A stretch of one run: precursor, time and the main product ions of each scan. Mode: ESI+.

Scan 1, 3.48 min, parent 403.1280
peak_mz	INTENSITY
88.0497	41.2
103.0461	42.7
107.0547	55.9
114.0597	42.7
121.0660	80.9
132.0620	100.0
133.0929	79.4
158.1294	72.1
175.1118	41.2
181.0939	54.4
214.1563	53.0
221.0015	60.3
249.0431	42.7
255.0759	53.0
259.1596	50.0
260.1156	44.1
297.1689	53.0
302.1650	63.3
318.1326	51.5
371.1057	44.1
382.0169	86.8
392.4103	83.8

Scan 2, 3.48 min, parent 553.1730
peak_mz	INTENSITY
164.1064	46.9
164.1214	51.6
175.1032	45.3
203.0984	73.4
209.1020	51.6
221.0411	53.1
297.0977	75.0
300.1316	81.2
364.1996	64.1
366.6565	51.6
373.1003	73.4
434.6801	51.6
470.2879	64.1
472.0403	62.5
477.7451	75.0
479.1463	53.1
506.0469	82.8
522.1584	56.3
523.3242	45.3
536.1801	67.2
536.2285	100.0
545.7595	48.4

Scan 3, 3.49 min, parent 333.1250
peak_mz	INTENSITY
93.0560	17.2
100.0765	17.7
112.1066	15.4
116.0377	19.4
124.0784	18.9
136.0897	14.9
137.0565	16.0
187.0835	20.6
188.0139	18.9
201.1263	18.9
209.0370	22.2
215.1254	89.0
234.0923	22.9
235.0535	28.0
237.0214	14.9
242.9221	14.9
257.0923	17.7
261.1317	100.0
269.0514	24.0
275.1477	26.3
276.1475	18.9
277.0864	30.2

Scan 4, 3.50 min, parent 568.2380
peak_mz	INTENSITY
89.0700	53.1
127.1275	34.1
129.1015	31.6
167.0505	34.1
201.0089	36.7
244.1518	100.0
252.1352	31.6
311.0426	73.3
325.0953	59.4
343.1555	55.6
363.0454	59.4
415.0724	48.0
417.1257	54.3
418.1476	32.9
418.2171	45.5
426.2068	37.9
467.1800	39.2
478.2483	31.6
490.1720	34.1
496.2170	39.2
507.2933	43.0
550.1891	32.9

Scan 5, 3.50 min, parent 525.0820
peak_mz	INTENSITY
86.0922	48.3
112.1201	48.3
129.0750	46.5
137.0623	56.9
159.0316	56.9
197.0257	44.8
230.1094	63.8
244.1287	100.0
251.1769	63.8
283.0410	67.3
299.0908	67.3
301.9900	72.4
319.0580	44.8
325.2018	84.5
349.1195	44.8
390.8200	56.9
393.1812	58.6
395.1518	60.4
395.1949	51.7
401.1605	50.0
481.1796	48.3
515.4313	69.0

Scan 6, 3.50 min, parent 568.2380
peak_mz	INTENSITY
130.0479	22.7
143.0681	18.9
175.0450	34.0
178.0863	24.2
244.1483	39.3
249.0665	37.1
355.1139	23.4
372.0567	18.9
375.2096	42.3
386.2927	20.4
399.2346	24.2
414.1193	28.7
434.2108	21.9
436.2220	25.0
443.7045	42.3
457.1059	35.6
463.2666	34.8
463.7244	19.7
479.1384	20.4
492.9214	18.9
541.0201	28.7
568.2316	100.0

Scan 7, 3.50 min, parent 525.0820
peak_mz	INTENSITY
77.0499	42.4
93.0407	40.9
116.0367	75.8
161.0609	40.9
167.0906	100.0
182.0852	40.9
186.1497	50.0
241.0858	65.1
243.1655	43.9
254.9921	47.0
265.0941	63.6
287.9832	57.6
293.2306	50.0
294.0916	53.0
297.0868	47.0
363.0590	54.5
383.0968	53.0
383.1875	47.0
447.1504	42.4
489.2205	42.4
508.1740	42.4
508.2368	49.7

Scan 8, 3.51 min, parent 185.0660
peak_mz	INTENSITY
84.9608	34.1
97.9734	9.4
98.9596	9.1
128.0637	9.0
129.0699	30.2
129.0834	14.3
141.0692	55.1
142.0773	32.1
144.0555	15.8
152.0641	100.0
157.0688	16.7
165.0712	65.6
166.0854	32.6
167.0861	8.7
168.1008	12.5
169.0628	34.3
169.0702	16.9
170.0738	49.2
170.0853	16.3
170.1001	10.7
171.0828	11.6
171.1021	9.4

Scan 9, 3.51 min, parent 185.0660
peak_mz	INTENSITY
84.9614	16.1
115.0654	24.1
117.0723	19.5
127.0528	16.7
127.0605	28.4
128.0624	56.0
129.0700	35.8
129.0772	27.6
141.0728	91.7
142.0805	79.0
144.0623	28.4
151.0501	21.7
152.0634	93.6
153.0802	18.7
157.0621	34.7
157.0722	28.8
165.0706	95.8
166.0774	23.3
167.0818	22.2
169.0641	34.7
170.0732	100.0
170.0817	27.1

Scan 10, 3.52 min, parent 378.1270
peak_mz	INTENSITY
81.0330	24.3
91.0601	21.3
103.0401	44.1
105.0711	26.7
107.0507	30.4
119.0546	49.9
136.1339	26.7
137.0657	18.2
148.0591	100.0
153.0899	20.1
178.0972	20.1
201.1419	20.1
213.0895	36.9
214.0504	18.2
214.0982	23.1
230.0793	21.9
239.0352	18.2
243.1248	30.4
254.1422	27.4
297.1606	31.6
333.1777	22.9
333.1919	27.0

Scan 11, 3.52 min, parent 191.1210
peak_mz	INTENSITY
66.0161	4.4
80.9525	8.4
81.0455	9.5
88.9199	9.6
89.0391	8.2
91.0507	4.7
108.9937	5.6
109.0156	4.9
109.0733	14.6
109.0804	93.4
110.0097	10.7
110.0641	4.5
131.0701	10.1
131.0775	6.3
135.0863	4.7
146.0945	16.4
147.0735	5.9
147.0940	5.1
150.0451	22.1
151.0550	100.0
174.0983	8.7
177.0806	4.7

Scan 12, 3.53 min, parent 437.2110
peak_mz	INTENSITY
98.0946	43.7
101.0364	43.7
107.0563	49.3
114.0945	49.3
117.1098	46.5
125.0812	36.6
167.0762	46.5
182.0885	39.4
226.1014	53.5
229.9970	40.9
257.0829	85.9
275.1014	39.4
289.7832	52.1
292.1699	38.0
305.1659	49.4
321.1594	39.4
336.9688	100.0
361.0632	45.1
365.1310	40.9
379.0735	43.7
384.1836	62.0
391.2155	63.4

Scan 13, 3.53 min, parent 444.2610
peak_mz	INTENSITY
114.0956	7.0
128.0767	6.9
140.1077	5.1
179.1159	4.8
180.0761	5.1
206.1169	5.0
213.0924	100.0
214.0961	12.5
221.9958	6.1
244.1356	19.3
245.1363	9.8
252.0993	6.0
267.0672	4.4
269.0599	8.3
309.1526	5.0
313.0630	6.3
323.0963	4.2
339.0457	5.0
396.0153	4.4
405.1843	4.4
417.2006	4.4
426.0658	11.4

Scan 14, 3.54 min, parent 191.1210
peak_mz	INTENSITY
65.0377	3.0
105.0663	3.6
108.0780	5.2
109.0739	11.1
109.0853	7.9
110.0139	6.5
110.0626	6.3
127.0529	6.0
131.0741	6.2
134.0025	3.3
146.0659	3.0
146.0777	6.0
148.0585	4.5
150.0513	25.9
151.0544	100.0
163.0647	4.5
164.0547	3.0
165.0665	3.2
173.0815	3.6
174.0952	17.3
176.0638	3.0
189.0702	3.6

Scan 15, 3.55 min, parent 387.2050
peak_mz	INTENSITY
88.0397	15.9
89.0588	43.3
89.0688	14.7
90.0636	6.8
114.0939	5.8
119.0565	7.6
133.0868	100.0
137.0623	7.5
149.0676	4.9
153.0661	9.4
177.1131	9.6
183.0660	7.5
209.1259	7.2
219.0818	5.2
228.1388	8.9
251.1503	5.7
305.1325	14.3
324.2263	4.9
327.1974	11.0
327.2252	4.9
331.1231	5.2
355.1277	5.2

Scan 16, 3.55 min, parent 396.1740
peak_mz	INTENSITY
84.0826	100.0
85.0790	11.8
91.0542	18.0
98.0630	16.8
113.1110	10.5
119.0487	13.4
144.1016	58.5
154.0549	18.0
207.0638	8.9
208.1099	12.5
212.1343	15.5
234.1478	11.6
235.1651	13.9
238.1216	16.8
247.0497	9.1
253.1663	14.1
255.1204	11.1
266.1004	11.1
271.1344	9.8
288.1436	18.2
288.2127	12.3
297.1492	13.0

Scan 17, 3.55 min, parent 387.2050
peak_mz	INTENSITY
88.0403	13.6
89.0600	100.0
133.0825	55.4
133.0913	44.8
134.0904	10.0
135.0427	7.1
135.1035	7.3
142.0919	7.6
143.0972	13.4
145.0184	11.0
150.0755	11.9
172.1057	8.8
177.1192	10.4
208.0806	10.8
215.0453	9.7
230.0418	6.9
239.1646	7.6
269.1192	7.4
289.0818	11.5
327.1982	17.5
341.0990	9.5
352.1203	8.4

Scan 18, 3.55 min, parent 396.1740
peak_mz	INTENSITY
84.0806	100.0
84.0872	26.3
91.0536	36.4
120.0880	10.2
127.0375	15.2
142.0912	9.3
144.1012	82.6
144.1101	44.8
149.0439	14.2
152.0584	11.1
154.0450	10.2
174.1263	17.6
214.1505	17.0
269.0531	20.6
269.8429	11.1
270.1292	13.1
288.1392	12.0
288.1499	17.4
295.1175	10.0
366.0668	13.8
378.2006	11.5
379.2580	9.5

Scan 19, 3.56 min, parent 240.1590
peak_mz	INTENSITY
79.0553	9.6
83.0871	7.2
91.0576	12.3
112.1117	100.0
112.1198	28.3
121.0898	7.7
122.0087	9.6
128.1080	10.6
134.0676	10.8
140.0436	14.4
144.0621	7.7
159.1581	7.0
165.0680	9.9
182.0842	7.2
185.1084	7.5
195.0774	9.4
195.0944	10.4
197.0594	9.1
204.1393	9.9
206.1561	7.2
210.1284	7.0
211.1090	7.7

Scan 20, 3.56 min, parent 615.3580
peak_mz	INTENSITY
114.0899	4.9
114.0966	6.8
207.1192	3.1
213.0904	25.0
214.0871	3.4
214.0977	6.7
241.1521	10.3
241.1630	11.2
242.1533	3.5
244.1361	64.3
245.1358	6.5
245.1848	3.5
343.2203	3.2
354.2356	7.3
355.2210	17.1
372.2499	100.0
373.2470	17.1
374.2624	3.4
494.2686	3.4
577.1848	3.9
580.2165	3.3
605.7815	6.0

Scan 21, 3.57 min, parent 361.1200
peak_mz	INTENSITY
85.0356	27.8
96.0812	9.1
98.0995	10.2
107.0493	13.8
132.0645	100.0
182.0787	9.9
199.0891	11.4
213.0928	53.2
222.1538	9.4
231.0786	11.1
234.1098	11.4
235.0582	10.2
238.1102	29.8
250.0814	12.0
256.1093	12.3
258.0754	14.6
265.1541	9.1
280.1196	12.3
299.1541	12.3
304.1502	14.9
331.1706	10.5
345.1437	10.8

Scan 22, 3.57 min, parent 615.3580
peak_mz	INTENSITY
114.0934	3.1
132.0987	3.6
163.0670	4.4
213.0928	26.9
214.1115	5.2
228.1578	17.1
241.1505	5.8
241.1599	4.2
242.1420	4.9
244.1364	59.7
245.1293	3.7
269.0842	2.7
354.2438	20.2
355.2258	17.6
372.2512	100.0
373.2452	11.9
388.2576	2.7
391.1248	3.1
419.1831	3.7
527.1061	2.9
550.7505	4.3
552.1339	7.5

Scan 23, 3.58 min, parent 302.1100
peak_mz	INTENSITY
91.0557	5.0
107.0513	24.1
108.0548	5.2
118.0631	5.5
119.0435	3.6
119.0511	15.7
144.0858	3.6
146.0619	100.0
147.0693	3.6
160.1163	3.6
165.0609	3.9
165.0811	5.1
178.0814	9.6
178.0903	13.5
179.0677	5.8
179.0864	4.9
196.0580	3.7
196.0957	4.3
201.0581	3.6
231.1234	4.9
243.0775	3.6
245.1023	8.4

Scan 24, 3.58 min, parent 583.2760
peak_mz	INTENSITY
162.0717	12.6
197.1410	11.6
213.0917	57.9
213.1028	11.8
244.1376	100.0
246.0494	13.0
256.1388	14.9
295.1067	14.4
297.0450	11.6
324.1027	11.6
327.1018	15.8
363.2306	12.1
365.0645	11.6
373.1840	13.5
374.2321	11.6
395.1673	18.1
403.1541	20.5
423.1549	12.6
492.1635	13.0
551.7617	19.5
556.6811	52.6
575.3309	15.4

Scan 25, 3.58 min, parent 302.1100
peak_mz	INTENSITY
77.0392	6.6
107.0464	14.7
107.0542	22.7
119.0459	4.1
119.0539	9.9
135.0459	5.6
144.1045	3.9
146.0605	100.0
147.0439	10.0
147.0603	5.5
153.0580	6.7
157.0560	5.9
178.0875	22.8
189.1489	4.6
195.1118	4.5
195.1613	7.5
197.0937	7.3
197.1090	8.5
211.0600	4.0
221.1396	15.3
245.1035	10.5
253.0877	14.4

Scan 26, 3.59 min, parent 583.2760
peak_mz	INTENSITY
133.0932	20.8
147.0860	24.4
213.0981	16.2
213.1312	22.0
221.0781	16.1
225.1385	16.1
239.1872	16.1
244.1342	100.0
339.1819	19.6
340.2615	25.0
422.1472	25.0
426.2334	16.7
434.2792	17.9
450.1619	16.1
452.2145	22.6
500.8169	25.6
506.2435	17.3
540.0360	35.1
565.2209	17.9
566.1424	23.2
566.2318	20.2
566.4286	19.6

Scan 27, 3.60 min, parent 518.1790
peak_mz	INTENSITY
140.0303	7.2
140.0693	6.4
158.0805	25.0
169.1375	5.7
171.1041	12.0
176.0912	20.2
176.1025	6.5
203.0291	5.5
213.0911	7.2
220.0370	18.6
226.0980	5.9
244.1403	7.2
245.1409	100.0
261.0796	7.4
297.1134	7.9
316.1928	6.0
317.1683	12.6
320.1171	5.7
446.1609	14.1
459.5447	5.9
482.1812	5.7
500.1935	6.2

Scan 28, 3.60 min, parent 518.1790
peak_mz	INTENSITY
122.0579	11.0
122.0687	26.9
132.0993	12.7
140.0322	11.1
140.0397	26.6
158.0833	30.6
171.1054	20.4
171.1140	15.0
176.0946	20.2
245.1393	100.0
294.0730	11.0
299.0912	10.7
328.2055	14.2
368.0603	12.7
385.1466	11.0
428.1492	11.8
446.1554	20.1
455.1187	11.3
457.1588	18.2
464.1724	28.5
466.1525	12.1
510.2697	14.2

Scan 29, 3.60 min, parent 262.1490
peak_mz	INTENSITY
81.0710	9.5
84.0452	9.5
92.0569	10.3
106.0623	11.9
107.0495	32.6
112.1152	10.1
130.0515	14.9
134.0658	10.1
135.0938	10.6
137.0671	10.1
138.0563	16.4
139.0480	10.1
146.0995	10.3
160.1211	41.1
162.0955	15.1
180.0939	13.7
180.1043	100.0
181.0680	10.1
181.0997	16.2
192.0334	11.9
202.1226	13.0
221.1110	11.4

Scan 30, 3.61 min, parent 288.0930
peak_mz	INTENSITY
107.0476	39.3
107.0553	12.0
109.0685	9.9
119.0488	59.9
145.0708	13.2
157.0647	16.5
165.0520	100.0
165.0610	75.1
165.0701	13.3
170.0739	13.8
173.0733	10.5
173.0853	10.7
179.0853	9.3
181.0655	9.3
185.0975	16.1
188.1094	10.3
213.0894	61.1
213.1040	44.0
225.0874	11.8
225.0997	22.5
231.1353	18.8
257.0901	13.0

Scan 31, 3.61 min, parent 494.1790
peak_mz	INTENSITY
79.0411	13.0
129.0999	15.7
132.0675	100.0
136.0429	11.3
150.0717	10.7
210.0818	12.6
213.0905	43.8
264.1063	43.4
264.1194	33.8
265.1085	10.2
272.1526	10.0
282.1226	11.9
315.1628	10.4
344.1455	17.0
344.1658	9.3
348.1202	12.2
379.2668	9.3
380.2979	9.7
382.1335	10.8
409.6889	13.0
466.2379	21.9
477.1357	14.8

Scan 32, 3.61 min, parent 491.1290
peak_mz	INTENSITY
112.1037	4.6
112.1173	30.8
133.0663	4.2
205.0498	100.0
206.0548	15.4
208.0947	6.0
242.1450	5.2
245.0866	3.9
248.0621	4.6
266.0796	55.9
267.0770	4.4
267.0891	8.8
320.1140	7.0
326.1271	3.8
333.1729	4.1
352.0398	4.3
376.1365	3.9
399.1131	5.2
438.2286	4.8
450.8304	3.8
451.1693	7.6
474.2466	13.8

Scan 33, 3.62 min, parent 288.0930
peak_mz	INTENSITY
107.0435	9.1
107.0506	52.3
119.0515	28.4
131.0812	5.3
152.0606	6.3
157.0728	10.9
165.0568	100.0
166.0576	9.7
171.0792	5.0
173.0807	7.2
174.0578	5.9
181.0639	4.9
185.0967	7.8
198.0679	9.0
200.0392	5.8
201.0058	5.4
212.0852	6.7
213.0929	41.3
217.0757	9.9
225.0930	15.2
248.0534	4.9
253.1216	5.0

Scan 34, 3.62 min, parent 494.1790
peak_mz	INTENSITY
83.0509	17.4
109.0325	10.9
124.0802	10.1
132.0658	100.0
132.0739	30.9
133.0726	12.5
211.0310	9.8
213.0945	10.1
214.1034	10.9
264.1066	25.3
264.1180	22.4
265.1195	23.4
283.0985	12.3
307.1226	10.1
344.1469	18.9
345.1423	10.6
365.1386	12.3
389.1308	10.9
433.2845	12.0
434.1922	12.0
476.1830	16.7
477.2015	11.2

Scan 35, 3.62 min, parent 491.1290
peak_mz	INTENSITY
112.1127	21.8
145.1012	7.9
177.0840	5.5
178.0885	6.0
201.0980	4.7
205.0465	100.0
206.0536	8.9
217.1107	10.9
231.1027	7.1
266.0774	46.2
266.0888	15.8
267.0813	5.3
300.1074	6.2
300.1455	4.6
311.9480	5.2
333.0786	6.0
364.0623	6.0
451.9362	4.6
459.6523	5.1
472.2892	5.1
473.2162	7.9
474.1655	5.1

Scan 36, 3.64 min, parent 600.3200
peak_mz	INTENSITY
107.0481	2.4
124.0733	1.2
124.0818	2.3
133.0886	1.7
213.0916	100.0
214.0950	11.5
227.1904	1.6
230.1194	46.1
231.1120	1.4
231.1236	3.2
248.1141	1.2
266.1904	1.4
269.1852	1.6
312.1248	2.1
337.2244	1.4
354.2531	1.7
355.2226	2.5
372.2436	5.2
372.2560	5.5
372.2738	1.6
468.1396	1.3
600.3199	1.5

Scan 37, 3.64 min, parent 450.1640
peak_mz	INTENSITY
104.1058	26.2
104.1117	17.7
139.0790	14.9
148.0653	14.2
160.0572	19.8
168.1410	10.5
169.1049	9.9
230.1410	10.2
267.1154	27.9
276.1260	10.5
297.2012	13.0
301.1593	10.2
310.2327	10.2
338.6636	14.9
343.1177	23.8
376.0545	15.2
390.1203	12.1
391.0947	16.1
391.1176	100.0
393.2070	27.7
406.2438	16.7
407.2569	11.1

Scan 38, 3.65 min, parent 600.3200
peak_mz	INTENSITY
107.0518	2.5
124.0770	3.7
213.0918	100.0
214.0966	16.8
230.1188	50.3
231.1227	4.7
371.2278	2.4
372.2330	1.3
372.2463	1.8
372.2600	1.9
508.8099	1.2
600.3196	2.2

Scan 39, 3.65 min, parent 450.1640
peak_mz	INTENSITY
72.0851	10.7
95.0580	10.7
104.1072	12.1
104.1130	20.8
193.0693	15.0
214.1461	12.2
216.1175	21.0
226.1487	16.8
229.0167	10.1
236.0629	14.6
248.0880	10.1
285.1117	9.4
368.1606	12.8
378.2361	18.9
391.0962	18.8
391.1153	100.0
393.2091	39.4
394.2472	27.1
397.1463	8.8
406.2266	11.3
408.2155	9.1
433.1828	13.7

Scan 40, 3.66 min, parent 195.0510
peak_mz	INTENSITY
91.0521	11.1
116.0644	11.6
123.1221	13.6
140.0625	11.6
151.0531	13.8
152.0558	47.1
152.0640	92.9
153.0602	11.0
153.0714	16.4
158.0748	11.8
165.0687	100.0
165.0810	18.2
166.0678	35.7
166.0810	16.1
167.0800	26.8
167.0932	71.1
168.0854	15.6
176.0713	38.9
177.0658	23.0
177.0753	23.4
178.0793	13.6
181.0641	15.1

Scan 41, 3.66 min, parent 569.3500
peak_mz	INTENSITY
75.0500	1.7
107.0484	7.8
115.0859	1.8
124.0756	13.1
151.0447	1.5
169.1156	2.5
197.0871	3.5
230.1179	100.0
231.1167	4.1
231.1245	11.3
284.1385	1.7
322.2453	6.4
322.2588	6.3
323.2563	2.6
340.2604	33.9
340.2825	1.8
341.2639	5.5
380.1101	1.7
469.1196	2.5
471.1355	1.9
512.9092	1.7
569.3417	1.8

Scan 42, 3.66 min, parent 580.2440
peak_mz	INTENSITY
107.0503	5.0
200.0558	5.9
211.0187	4.8
213.0577	5.9
213.0938	13.0
216.0503	5.9
225.1619	5.8
240.0630	8.4
241.0606	4.8
274.0769	4.8
321.1351	11.1
350.2198	5.1
400.1209	6.7
408.0522	5.8
409.1779	100.0
410.1702	6.8
410.1826	6.9
447.2290	5.9
480.2180	5.8
541.0745	5.1
563.1625	8.7
580.2514	26.2

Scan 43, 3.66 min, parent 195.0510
peak_mz	INTENSITY
95.0876	5.0
107.0887	3.3
113.9383	5.6
119.0740	3.5
124.9709	3.4
128.0597	4.4
134.0591	4.0
147.9803	3.2
149.0949	3.0
152.0625	100.0
153.0689	9.0
165.0688	45.4
166.0757	9.9
166.0853	21.0
167.0845	27.1
176.0577	14.1
176.0670	20.8
177.0639	9.5
177.0867	16.3
178.0710	6.7
180.1150	4.1
181.0684	14.3

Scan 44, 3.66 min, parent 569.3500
peak_mz	INTENSITY
107.0503	11.2
108.0586	1.0
119.0518	1.2
124.0742	7.5
124.0849	2.3
230.1183	100.0
231.1166	6.9
273.1709	1.1
308.0965	1.0
322.2509	15.6
340.2415	1.7
340.2621	29.0
435.1439	1.8
438.1228	1.1
453.1858	1.2
534.2413	2.5
569.3532	1.8

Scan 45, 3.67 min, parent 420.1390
peak_mz	INTENSITY
91.0543	2.8
92.0231	2.5
114.1003	2.7
119.0506	12.2
119.0569	3.8
127.0473	2.2
140.0359	5.2
144.0630	2.4
149.0182	3.4
172.0587	10.2
172.0672	6.9
190.0721	100.0
198.1164	2.9
213.0843	7.6
213.0936	30.6
214.1020	3.4
273.0866	3.0
338.0488	2.2
361.1577	2.4
375.2338	14.5
375.2502	6.6
394.2337	16.7

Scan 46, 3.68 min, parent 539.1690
peak_mz	INTENSITY
151.0792	43.9
174.0835	35.2
175.0370	34.1
185.1722	27.5
213.0899	100.0
214.1028	56.2
259.1461	37.7
262.0816	38.4
269.1252	31.9
284.0913	28.6
327.2024	33.0
336.1098	49.4
346.1452	29.7
377.1277	36.3
380.1310	33.0
390.6830	53.8
450.1368	39.6
475.1332	48.4
495.2896	36.3
509.1901	68.1
522.0858	49.4
522.4167	48.4

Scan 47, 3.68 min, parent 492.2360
peak_mz	INTENSITY
112.1127	100.0
113.1108	5.9
113.1179	8.2
123.0842	5.0
144.1061	5.2
148.0594	6.6
213.0964	6.4
260.1399	5.9
262.0877	10.7
313.1107	6.1
314.1980	7.5
350.1968	5.0
350.4164	8.2
359.1163	5.0
379.2548	14.8
408.1566	6.4
431.1714	5.2
447.1659	5.0
474.1660	7.2
474.2498	46.0
475.2069	5.8
475.2383	6.6

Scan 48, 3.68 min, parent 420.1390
peak_mz	INTENSITY
88.0413	2.9
119.0535	4.2
128.0754	2.8
144.0717	2.8
158.0506	4.0
172.0575	4.5
172.0659	11.0
172.0776	2.6
190.0715	100.0
191.0787	5.7
208.0807	6.6
213.0859	14.4
213.0979	11.2
266.1938	3.8
291.0708	2.5
374.2198	2.6
375.2293	4.4
375.2392	10.1
393.2350	2.5
393.2528	10.6
394.2328	2.9
420.1448	4.5

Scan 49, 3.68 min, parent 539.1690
peak_mz	INTENSITY
107.0559	45.2
152.1553	47.4
155.0803	36.9
161.0249	28.4
187.0886	27.4
200.1368	40.0
213.0913	100.0
242.1237	37.9
269.1353	72.6
314.1809	28.4
327.0765	27.4
345.0851	36.9
362.1960	31.6
377.1447	37.9
389.2376	28.4
395.2067	34.7
408.1825	31.6
446.1338	48.4
460.2522	85.2
491.1676	27.4
503.1200	30.5
522.3964	26.3

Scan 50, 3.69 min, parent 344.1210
peak_mz	INTENSITY
83.0866	7.3
98.0604	7.5
107.0487	7.0
109.1017	9.1
112.1124	7.0
114.0583	28.5
114.0909	9.1
132.0641	28.1
143.0481	11.9
185.0936	7.7
210.1822	9.0
213.0840	22.8
213.0946	100.0
221.0329	11.0
225.0961	8.3
228.1072	8.1
229.1432	7.7
263.0839	10.6
263.1378	15.6
281.0794	8.2
330.1489	9.9
334.1250	7.0

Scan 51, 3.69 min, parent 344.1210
peak_mz	INTENSITY
85.0256	8.2
103.0173	8.1
112.1117	31.6
114.0591	11.4
116.0800	8.6
125.0979	9.4
132.0637	54.2
132.0725	19.5
166.0515	8.2
166.0963	9.2
182.1612	8.4
209.1133	8.2
213.0914	100.0
214.0997	12.2
214.1519	15.9
232.1328	8.2
262.0788	19.8
263.0634	7.8
265.1962	17.0
266.0998	8.2
294.1052	7.9
296.1343	9.4

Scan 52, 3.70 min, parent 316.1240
peak_mz	INTENSITY
107.0511	13.6
112.1089	13.3
119.0500	23.4
119.0583	18.3
160.1184	13.9
173.0850	13.9
179.0942	30.9
183.0818	15.6
184.0856	16.5
197.0627	18.3
197.1008	22.8
213.0899	25.5
219.0449	14.0
225.0880	37.0
231.0961	16.3
249.0913	19.0
251.0730	14.6
252.0829	14.1
253.0836	100.0
253.0949	31.5
254.0923	23.5
270.1106	21.8

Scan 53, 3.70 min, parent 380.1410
peak_mz	INTENSITY
120.0818	10.4
132.0664	55.8
142.0450	7.8
149.0229	49.0
149.0319	16.5
212.0703	8.5
212.0986	6.4
213.1049	7.6
214.1480	14.5
221.1364	8.3
229.0171	6.2
247.0820	9.3
252.1658	10.9
255.0857	7.8
267.1618	100.0
267.1774	43.8
299.1649	11.6
321.0798	6.4
323.1378	17.6
351.1957	8.1
356.2058	9.5
368.1596	7.6

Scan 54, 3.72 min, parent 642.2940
peak_mz	INTENSITY
97.0284	4.2
112.1126	91.3
167.0783	8.5
218.0457	3.5
225.0776	5.4
272.1373	4.5
300.1303	5.6
398.1559	3.5
399.1141	3.9
437.2457	6.9
455.1368	7.7
510.4895	4.7
544.9054	3.7
575.2322	3.8
575.5958	3.5
594.3702	3.7
606.3084	6.5
621.8194	8.7
624.3046	100.0
625.3005	20.4
625.3413	4.5
642.2996	44.4

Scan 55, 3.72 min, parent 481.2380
peak_mz	INTENSITY
137.0603	100.0
137.0690	17.1
138.0602	7.3
191.0713	6.9
238.0967	8.8
265.0903	21.9
271.0951	10.4
273.1274	15.5
285.1124	10.5
285.1272	18.1
297.1152	27.5
315.1210	10.2
322.1213	9.8
334.1788	6.7
338.2336	6.7
375.1492	17.4
421.2276	6.7
438.1647	8.6
438.2304	7.1
439.1165	7.8
463.9442	6.7
481.2402	51.2

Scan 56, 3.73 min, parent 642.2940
peak_mz	INTENSITY
112.1104	49.6
112.1178	14.8
113.1146	8.6
164.0808	7.5
167.0780	7.1
196.0830	6.8
210.0890	9.2
225.0743	8.8
227.1088	6.2
302.1415	6.2
344.1422	7.1
363.0726	13.9
382.2854	7.7
437.0909	6.2
447.1195	6.0
576.2786	7.1
580.1537	8.2
583.2051	8.1
589.1898	6.6
624.3032	100.0
625.3127	22.7
626.1798	7.0

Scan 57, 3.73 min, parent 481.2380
peak_mz	INTENSITY
85.0732	9.8
102.0559	20.7
122.0323	11.2
133.0677	10.9
137.0578	100.0
137.0657	94.8
138.0598	10.8
138.0688	21.4
167.0430	14.1
173.0390	12.3
173.0479	13.8
180.0921	12.9
221.0555	14.6
265.0866	12.3
277.0840	18.1
285.1076	21.9
297.1168	91.7
298.1109	19.8
339.2093	14.9
345.1701	18.4
421.2352	12.3
463.2520	12.0

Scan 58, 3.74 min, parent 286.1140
peak_mz	INTENSITY
83.0903	10.5
95.0921	12.2
114.0912	12.5
135.0459	12.1
147.0436	17.0
167.0875	15.2
181.0696	18.7
195.0813	64.6
195.0944	17.3
198.0679	79.8
199.0717	10.7
205.0601	9.3
213.0944	50.0
214.1026	15.3
223.0773	28.3
223.0972	9.0
224.0771	9.5
241.0818	62.2
241.0932	100.0
242.0890	18.9
242.1708	10.6
259.1037	10.5

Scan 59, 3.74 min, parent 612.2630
peak_mz	INTENSITY
114.0893	53.1
132.0677	56.2
231.1262	34.4
356.0856	36.5
362.2146	34.4
367.1583	53.1
372.0607	32.3
436.7711	61.4
441.1747	42.7
448.8655	100.0
459.5116	57.3
480.2357	46.9
480.2603	52.1
483.0975	53.1
486.2963	52.1
533.2426	37.5
543.7093	34.4
550.1518	41.7
567.2820	33.3
595.0787	60.4
600.0216	38.5
604.7734	35.4

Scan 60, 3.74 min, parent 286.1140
peak_mz	INTENSITY
91.0531	10.4
107.0491	8.7
107.0551	12.3
112.1109	21.8
119.0471	8.2
121.0331	9.4
135.0473	12.1
147.0418	15.5
157.0882	12.9
157.0955	16.5
185.0349	10.2
195.0832	10.8
198.0720	40.8
205.1323	16.2
213.0888	37.9
213.1003	23.3
214.0986	10.8
223.0790	58.5
223.0931	19.2
227.0765	8.3
241.0888	100.0
241.0999	26.4

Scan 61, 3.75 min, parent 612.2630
peak_mz	INTENSITY
107.0541	51.0
195.0656	57.2
230.1389	98.0
273.1091	61.2
287.2195	71.5
310.1346	57.2
353.1147	57.2
383.8568	55.1
389.0871	57.2
406.0497	79.6
470.0600	98.0
480.1875	65.3
480.2442	93.9
482.0113	57.2
522.2485	85.7
551.1591	55.1
567.1408	57.2
567.3896	75.5
576.0754	53.1
595.1370	100.0
595.2468	87.8
603.7077	53.1

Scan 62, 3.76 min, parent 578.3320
peak_mz	INTENSITY
70.0277	43.8
86.1020	100.0
211.0970	33.3
213.0864	29.2
259.0588	43.8
261.0439	46.9
261.1188	30.8
308.0101	36.5
389.0820	43.8
402.0924	40.6
457.2733	42.7
460.0103	29.2
471.1300	35.4
478.3780	38.6
480.1188	29.2
483.0370	42.7
495.1151	38.6
511.1752	30.2
533.3069	37.5
539.1796	44.8
552.3140	44.8
555.6163	46.9

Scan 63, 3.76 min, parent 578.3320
peak_mz	INTENSITY
114.0958	17.8
124.0822	13.6
133.0801	10.9
226.9851	26.4
235.1227	15.1
260.1501	16.3
261.0740	10.9
339.0818	10.9
358.9409	10.5
363.0911	13.2
369.2387	11.6
370.6779	10.1
394.1582	12.0
397.1431	10.1
407.1276	12.8
424.2478	14.7
440.8799	10.5
476.6534	13.6
507.2972	15.5
539.1939	27.5
561.2185	15.1
578.3365	100.0

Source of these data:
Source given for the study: cover crops
Preparation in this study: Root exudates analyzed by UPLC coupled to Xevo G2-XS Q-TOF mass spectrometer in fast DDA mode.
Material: root exudate
Data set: CoverCrop RootExudates LCMS/MS DDA
Accession: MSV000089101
